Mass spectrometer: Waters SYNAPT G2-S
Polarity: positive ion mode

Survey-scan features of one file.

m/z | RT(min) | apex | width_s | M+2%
81.038 | 13.50 | 4.4e2 | 71 | -
93.038 | 13.50 | 4.2e2 | 44 | -
174.073 | 13.50 | 4.1e2 | 72 | -
230.138 | 13.50 | 3.7e2 | 89 | -
177.073 | 13.50 | 3.0e2 | 52 | -
430.399 | 13.50 | 3.0e2 | 15 | -
179.090 | 13.53 | 4.6e2 | 53 | -
698.621 | 13.53 | 4.1e2 | 63 | -
171.145 | 13.53 | 4.0e2 | 21 | -
337.240 | 13.53 | 4.0e2 | 13 | -
457.304 | 13.53 | 3.8e2 | 23 | -
232.154 | 13.53 | 2.8e2 | 45 | -
185.078 | 13.53 | 2.3e2 | 19 | -
565.535 | 13.53 | 1.9e2 | 13 | -
125.065 | 13.59 | 4.3e2 | 49 | -
200.090 | 13.59 | 4.2e2 | 27 | -
205.106 | 13.59 | 3.8e2 | 19 | -
338.347 | 13.59 | 2.8e2 | 32 | -
156.108 | 13.59 | 2.8e2 | 43 | -
685.464 | 13.59 | 2.6e2 | 23 | -
150.073 | 13.59 | 2.6e2 | 45 | -
135.086 | 13.62 | 4.2e2 | 92 | -
435.209 | 13.62 | 3.7e2 | 48 | -
684.603 | 13.62 | 3.5e2 | 29 | -
220.117 | 13.62 | 3.2e2 | 15 | -
136.069 | 13.62 | 3.2e2 | 73 | -
121.057 | 13.62 | 2.9e2 | 66 | -
717.596 | 13.62 | 2.9e2 | 21 | -
242.114 | 13.62 | 2.4e2 | 21 | -
621.399 | 13.62 | 2.4e2 | 13 | -
583.490 | 13.62 | 2.1e2 | 15 | -
780.633 | 13.62 | 1.9e2 | 23 | -
180.109 | 13.66 | 4.3e2 | 27 | -
124.044 | 13.66 | 4.1e2 | 13 | -
166.093 | 13.66 | 4.0e2 | 73 | -
664.545 | 13.66 | 4.0e2 | 25 | -
208.117 | 13.66 | 3.8e2 | 46 | -
227.101 | 13.66 | 3.5e2 | 8 | -
191.089 | 13.66 | 3.3e2 | 64 | -
538.179 | 13.66 | 3.1e2 | 25 | -
179.108 | 13.66 | 2.3e2 | 34 | -
178.130 | 13.69 | 4.2e2 | 59 | -
537.183 | 13.69 | 4.0e2 | 21 | -
419.324 | 13.69 | 3.2e2 | 42 | -
174.098 | 13.69 | 3.0e2 | 19 | -
249.182 | 13.69 | 3.0e2 | 66 | -
552.528 | 13.69 | 2.0e2 | 13 | -
215.122 | 13.72 | 3.3e2 | 25 | -
537.503 | 13.72 | 3.2e2 | 55 | -
357.243 | 13.72 | 2.7e2 | 36 | -
351.105 | 13.75 | 3.0e2 | 15 | -
313.276 | 13.75 | 2.7e2 | 13 | -
123.049 | 13.75 | 2.5e2 | 36 | -
561.249 | 13.75 | 2.2e2 | 11 | -
649.435 | 13.75 | 1.7e2 | 17 | -
203.126 | 13.81 | 4.3e2 | 79 | -
548.443 | 13.81 | 3.9e2 | 25 | -
214.106 | 13.81 | 3.9e2 | 48 | -
663.490 | 13.81 | 3.7e2 | 23 | -
823.357 | 13.81 | 3.6e2 | 27 | -
327.203 | 13.81 | 3.4e2 | 41 | -
255.135 | 13.81 | 3.2e2 | 40 | -
254.117 | 13.81 | 2.7e2 | 11 | -
199.177 | 13.81 | 2.5e2 | 25 | -
677.495 | 13.81 | 2.4e2 | 15 | -
451.313 | 13.81 | 2.3e2 | 13 | -
678.504 | 13.81 | 2.2e2 | 17 | -
164.077 | 13.84 | 3.8e2 | 68 | -
207.121 | 13.84 | 2.9e2 | 43 | -
283.080 | 13.84 | 2.6e2 | 45 | -
195.157 | 13.84 | 2.6e2 | 17 | -
262.178 | 13.84 | 2.5e2 | 36 | -
209.100 | 13.84 | 2.1e2 | 15 | -
108.062 | 13.88 | 3.2e2 | 25 | -
222.133 | 13.88 | 3.1e2 | 36 | -
272.162 | 13.88 | 2.8e2 | 47 | -
114.085 | 13.88 | 2.8e2 | 17 | -
258.144 | 13.88 | 2.2e2 | 19 | -
166.104 | 13.88 | 2.1e2 | 19 | -
399.333 | 13.88 | 1.8e2 | 17 | -
190.092 | 13.88 | 1.5e2 | 17 | -
243.133 | 13.91 | 4.5e2 | 58 | -
191.105 | 13.91 | 4.3e2 | 42 | -
335.131 | 13.91 | 3.1e2 | 36 | -
82.058 | 13.91 | 3.0e2 | 38 | -
113.084 | 13.91 | 3.0e2 | 45 | -
192.145 | 13.91 | 2.9e2 | 23 | -
96.074 | 13.91 | 2.8e2 | 36 | -
451.184 | 13.91 | 2.6e2 | 34 | -
261.147 | 13.91 | 1.7e2 | 13 | -
354.290 | 13.94 | 3.0e2 | 30 | -
677.508 | 13.94 | 2.9e2 | 9 | -
85.069 | 13.97 | 4.4e2 | 92 | -
193.123 | 13.97 | 3.7e2 | 33 | -
247.165 | 13.97 | 3.6e2 | 47 | -
245.114 | 13.97 | 2.8e2 | 11 | -
748.591 | 13.97 | 2.8e2 | 17 | -
138.060 | 14.03 | 4.1e2 | 30 | -
357.244 | 14.03 | 3.5e2 | 21 | -
192.085 | 14.03 | 2.9e2 | 19 | -
242.115 | 14.03 | 2.7e2 | 18 | -
256.128 | 14.03 | 2.5e2 | 26 | -
708.597 | 14.03 | 2.2e2 | 26 | -
177.097 | 14.03 | 2.0e2 | 13 | -
427.315 | 14.06 | 4.5e2 | 13 | -
245.151 | 14.06 | 4.3e2 | 62 | -
174.144 | 14.06 | 3.9e2 | 21 | -
614.472 | 14.06 | 3.6e2 | 39 | -
664.533 | 14.06 | 2.9e2 | 11 | -
112.089 | 14.06 | 2.6e2 | 36 | -
427.291 | 14.06 | 2.5e2 | 45 | -
162.085 | 14.06 | 2.5e2 | 19 | -
430.400 | 14.06 | 2.4e2 | 31 | -
752.108 | 14.06 | 2.4e2 | 22 | -
257.151 | 14.06 | 1.9e2 | 30 | -
293.110 | 14.06 | 1.7e2 | 25 | -
620.532 | 14.10 | 3.6e2 | 15 | -
194.100 | 14.10 | 3.4e2 | 15 | -
597.107 | 14.10 | 3.0e2 | 38 | -
526.415 | 14.10 | 2.8e2 | 17 | -
228.120 | 14.10 | 2.7e2 | 34 | -
397.277 | 14.10 | 2.6e2 | 13 | -
149.089 | 14.10 | 2.3e2 | 19 | -
579.552 | 14.10 | 2.2e2 | 15 | -
311.295 | 14.10 | 2.2e2 | 17 | -
235.127 | 14.10 | 1.7e2 | 26 | -
817.580 | 14.13 | 3.9e2 | 11 | -
236.163 | 14.13 | 3.3e2 | 29 | -
823.360 | 14.13 | 3.2e2 | 13 | -
133.071 | 14.13 | 2.9e2 | 51 | -
625.490 | 14.13 | 2.0e2 | 13 | -
159.062 | 14.16 | 4.4e2 | 43 | -
220.152 | 14.16 | 4.0e2 | 14 | -
218.101 | 14.16 | 3.8e2 | 8 | -
110.077 | 14.16 | 3.6e2 | 38 | -
146.975 | 14.16 | 3.5e2 | 61 | -
179.102 | 14.16 | 3.0e2 | 13 | -
526.408 | 14.16 | 2.8e2 | 21 | -
457.303 | 14.16 | 2.6e2 | 19 | -
141.109 | 14.16 | 2.2e2 | 26 | -
176.103 | 14.20 | 3.8e2 | 18 | -
751.603 | 14.20 | 3.8e2 | 45 | -
689.560 | 14.20 | 3.7e2 | 68 | -
483.382 | 14.20 | 3.4e2 | 91 | -
222.169 | 14.20 | 3.3e2 | 20 | -
537.505 | 14.20 | 3.2e2 | 36 | -
275.163 | 14.20 | 2.9e2 | 30 | -
459.288 | 14.20 | 2.8e2 | 26 | -
281.100 | 14.20 | 2.5e2 | 18 | -
607.388 | 14.20 | 2.4e2 | 26 | -
635.411 | 14.20 | 2.4e2 | 13 | -
670.578 | 14.20 | 2.3e2 | 16 | -
232.135 | 14.20 | 2.2e2 | 26 | -
92.030 | 14.20 | 1.9e2 | 21 | -
351.104 | 14.20 | 1.8e2 | 15 | -
905.761 | 14.25 | 4.1e2 | 15 | -
677.459 | 14.25 | 3.3e2 | 15 | -
476.182 | 14.25 | 2.7e2 | 28 | -
664.486 | 14.25 | 2.3e2 | 24 | -
123.050 | 14.25 | 2.2e2 | 22 | -
592.149 | 14.25 | 2.2e2 | 31 | -
200.089 | 14.28 | 3.7e2 | 50 | -
785.311 | 14.28 | 3.2e2 | 30 | -
203.103 | 14.28 | 3.0e2 | 18 | -
575.121 | 14.28 | 2.8e2 | 15 | -
174.147 | 14.28 | 2.6e2 | 8 | -
114.085 | 14.28 | 2.4e2 | 34 | -
151.056 | 14.28 | 2.2e2 | 13 | -
244.125 | 14.28 | 1.9e2 | 18 | -
677.499 | 14.31 | 4.5e2 | 25 | -
565.331 | 14.31 | 3.4e2 | 13 | -
233.150 | 14.31 | 3.2e2 | 10 | -
735.575 | 14.31 | 3.1e2 | 32 | -
627.242 | 14.31 | 2.4e2 | 30 | -
127.099 | 14.31 | 2.4e2 | 23 | -
599.461 | 14.31 | 2.1e2 | 28 | -
484.266 | 14.31 | 1.7e2 | 12 | -
496.437 | 14.33 | 4.2e2 | 6 | -
523.488 | 14.33 | 3.9e2 | 94 | -
458.288 | 14.33 | 3.7e2 | 88 | -
749.585 | 14.33 | 2.8e2 | 9 | -
649.505 | 14.33 | 2.4e2 | 13 | -
745.621 | 14.33 | 1.9e2 | 12 | -
164.123 | 14.33 | 1.8e2 | 12 | -
706.533 | 14.35 | 4.4e2 | 20 | -
429.305 | 14.35 | 4.1e2 | 5 | -
745.569 | 14.35 | 3.6e2 | 23 | -
975.814 | 14.35 | 3.1e2 | 17 | -
663.489 | 14.35 | 2.9e2 | 13 | -
72.074 | 14.35 | 2.3e2 | 46 | -
214.249 | 14.37 | 4.6e2 | 12 | -
216.835 | 14.37 | 4.3e2 | 18 | -
731.562 | 14.37 | 3.8e2 | 13 | -
931.814 | 14.37 | 3.3e2 | 13 | -
200.859 | 14.37 | 3.2e2 | 18 | -
703.521 | 14.37 | 2.9e2 | 18 | -
381.184 | 14.37 | 2.9e2 | 20 | -
733.554 | 14.37 | 2.9e2 | 10 | -
473.337 | 14.37 | 2.5e2 | 5 | -
459.283 | 14.37 | 2.0e2 | 9 | -
471.298 | 14.37 | 1.7e2 | 11 | -
485.316 | 14.38 | 3.6e2 | 28 | -
106.944 | 14.38 | 3.5e2 | 11 | -
692.523 | 14.38 | 3.0e2 | 55 | -
158.959 | 14.38 | 2.9e2 | 12 | -
150.971 | 14.38 | 2.6e2 | 10 | -
775.618 | 14.38 | 2.6e2 | 13 | -
174.075 | 14.40 | 3.9e2 | 26 | -
271.096 | 14.40 | 3.0e2 | 20 | -
469.364 | 14.40 | 2.9e2 | 34 | -
570.436 | 14.40 | 2.7e2 | 9 | -
378.907 | 14.40 | 2.5e2 | 9 | -
721.532 | 14.40 | 2.3e2 | 8 | -
146.993 | 14.40 | 2.1e2 | 15 | -
411.321 | 14.40 | 2.0e2 | 20 | -
174.933 | 14.40 | 1.9e2 | 13 | -
192.084 | 14.40 | 1.7e2 | 10 | -
394.881 | 14.41 | 2.7e2 | 10 | -
156.128 | 14.41 | 2.6e2 | 11 | -
182.136 | 14.41 | 2.5e2 | 13 | -
610.207 | 14.41 | 2.3e2 | 17 | -
194.114 | 14.46 | 4.0e2 | 11 | -
150.082 | 14.46 | 3.8e2 | 10 | -
689.564 | 14.46 | 3.8e2 | 15 | -
158.092 | 14.46 | 3.6e2 | 9 | -
90.970 | 14.46 | 3.4e2 | 13 | -
731.549 | 14.46 | 3.3e2 | 20 | -
905.766 | 14.46 | 3.2e2 | 15 | -
704.580 | 14.46 | 2.9e2 | 15 | -
176.113 | 14.46 | 2.8e2 | 17 | -
108.074 | 14.46 | 1.8e2 | 10 | -
457.344 | 14.46 | 1.7e2 | 6 | -
218.151 | 14.47 | 4.0e2 | 21 | -
621.399 | 14.47 | 3.9e2 | 19 | -
226.950 | 14.47 | 3.7e2 | 13 | -
395.212 | 14.47 | 3.7e2 | 17 | -
273.168 | 14.47 | 3.6e2 | 30 | -
773.551 | 14.47 | 3.6e2 | 11 | -
789.638 | 14.47 | 3.1e2 | 58 | -
257.151 | 14.47 | 2.4e2 | 10 | -
139.118 | 14.47 | 2.3e2 | 21 | -
199.178 | 14.47 | 2.1e2 | 13 | -
577.465 | 14.53 | 4.2e2 | 14 | -
154.092 | 14.53 | 3.4e2 | 22 | -
312.328 | 14.53 | 3.1e2 | 70 | -
151.081 | 14.53 | 2.2e2 | 19 | -
168.108 | 14.53 | 2.1e2 | 26 | -
182.124 | 14.53 | 2.0e2 | 11 | -
228.120 | 14.53 | 1.6e2 | 10 | -
203.126 | 14.56 | 2.9e2 | 18 | -
112.089 | 14.56 | 2.5e2 | 21 | -
207.158 | 14.56 | 1.7e2 | 18 | -
100.504 | 14.59 | 4.2e2 | 16 | -
96.965 | 14.59 | 4.2e2 | 8 | -
145.950 | 14.59 | 4.1e2 | 15 | -
140.957 | 14.59 | 4.0e2 | 10 | -
70.984 | 14.59 | 3.2e2 | 10 | -
243.882 | 14.59 | 3.2e2 | 12 | -
503.219 | 14.59 | 2.9e2 | 13 | -
125.966 | 14.59 | 2.8e2 | 7 | -
178.130 | 14.59 | 2.2e2 | 15 | -
133.969 | 14.59 | 2.1e2 | 8 | -
112.960 | 14.62 | 3.9e2 | 10 | -
99.954 | 14.62 | 2.4e2 | 24 | -
191.939 | 14.68 | 1.7e2 | 8 | -
88.996 | 14.69 | 2.6e2 | 18 | -
131.998 | 14.73 | 1.9e2 | 7 | -
305.111 | 14.75 | 2.7e2 | 12 | -
346.140 | 14.75 | 1.9e2 | 14 | -
347.822 | 14.75 | 1.3e2 | 10 | -
327.201 | 14.75 | 1.0e2 | 7 | -
242.887 | 14.77 | 2.5e2 | 15 | -
133.987 | 14.79 | 1.4e2 | 10 | -
170.090 | 14.82 | 2.4e2 | 11 | -
135.921 | 14.82 | 2.4e2 | 6 | -
203.990 | 14.82 | 2.0e2 | 13 | -
163.094 | 14.82 | 1.3e2 | 11 | -
133.924 | 14.87 | 3.2e2 | 9 | -
158.943 | 14.87 | 2.4e2 | 10 | -
